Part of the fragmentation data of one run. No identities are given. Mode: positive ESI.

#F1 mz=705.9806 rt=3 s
471.832 14
515.482 22
517.999 13
541.009 18
552.809 15
582.008 16
582.996 15
602.024 100
603.027 20
609.771 14
613.232 14
622.027 30
644.013 43
644.999 17
685.968 37
690.008 13
703.761 14
705.982 76

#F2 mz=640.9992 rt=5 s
172.093 24
176.976 25
267.952 30
332.950 23
340.829 25
373.870 26
402.464 26
429.964 23
501.828 25
518.011 25
538.008 23
538.792 23
540.002 25
545.564 24
567.732 23
582.012 43
602.021 100
603.022 44

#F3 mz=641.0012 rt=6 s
127.001 31
252.947 29
254.930 25
328.993 25
351.787 26
378.970 25
463.782 25
488.420 25
518.011 27
520.006 36
540.000 33
545.783 35
582.012 51
602.018 100
603.020 25
617.963 25
622.022 33
622.065 26

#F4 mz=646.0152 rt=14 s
166.011 12
333.248 7
347.108 7
382.858 6
452.036 8
480.286 7
504.120 8
516.326 6
524.267 11
528.957 8
579.962 7
602.016 11
603.014 8
603.043 9
603.645 7
623.044 7
644.011 100
646.015 9

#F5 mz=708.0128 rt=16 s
84.958 11
400.116 10
446.108 10
455.108 14
477.985 11
520.001 11
540.006 10
562.009 13
582.016 27
602.021 100
603.022 18
622.031 41
623.032 10
688.003 15
690.007 19
690.998 12
705.980 30
708.010 40

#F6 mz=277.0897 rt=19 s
81.035 19
84.082 26
98.976 15
100.995 11
102.053 11
110.978 14
113.008 12
118.069 10
127.042 12
140.040 10
180.063 11
180.099 14
190.996 10
201.007 13
216.121 24
232.954 11
262.128 10
277.090 100

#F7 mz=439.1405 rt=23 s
129.102 6
153.054 7
156.980 8
209.092 7
220.000 6
251.939 9
260.988 6
261.981 6
267.949 6
293.052 6
311.174 6
327.157 6
347.201 7
359.232 8
368.222 8
383.060 6
437.129 10
439.141 100

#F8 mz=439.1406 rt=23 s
161.010 4
201.044 6
209.015 5
223.024 5
249.004 4
252.988 5
254.014 4
264.064 5
276.011 4
277.097 4
303.055 4
309.081 4
311.171 5
329.176 4
371.330 5
385.066 5
437.121 5
439.142 100

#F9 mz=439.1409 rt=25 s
123.044 5
131.111 5
172.007 5
174.906 5
222.986 5
224.044 5
240.963 5
244.128 5
249.029 7
262.128 5
270.879 5
292.814 5
297.023 5
329.174 5
330.945 5
405.192 5
437.123 12
439.141 100

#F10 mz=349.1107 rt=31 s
83.048 9
84.083 11
120.984 8
148.983 9
156.009 8
156.979 8
174.997 13
184.097 8
193.964 10
211.020 8
247.938 9
250.940 8
251.078 10
256.074 7
257.007 10
267.987 9
306.886 8
349.112 100

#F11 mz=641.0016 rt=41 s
173.078 18
208.929 16
271.036 17
309.959 16
336.063 17
349.951 26
477.988 17
507.474 17
518.014 16
524.080 19
540.006 24
541.014 19
562.000 23
582.020 31
602.023 100
603.022 34
637.975 27
641.005 17

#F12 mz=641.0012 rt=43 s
195.982 26
227.992 28
274.932 24
332.939 23
375.895 21
409.333 28
454.274 21
458.994 21
470.990 25
473.946 26
491.990 28
540.001 28
542.041 21
582.013 34
602.023 100
603.026 54
622.831 22
641.008 21

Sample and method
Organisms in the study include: Homo sapiens, Rattus norvegicus
Acquired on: maXis
Preparation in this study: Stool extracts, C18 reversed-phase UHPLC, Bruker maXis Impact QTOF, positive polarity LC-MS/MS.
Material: stool
Method: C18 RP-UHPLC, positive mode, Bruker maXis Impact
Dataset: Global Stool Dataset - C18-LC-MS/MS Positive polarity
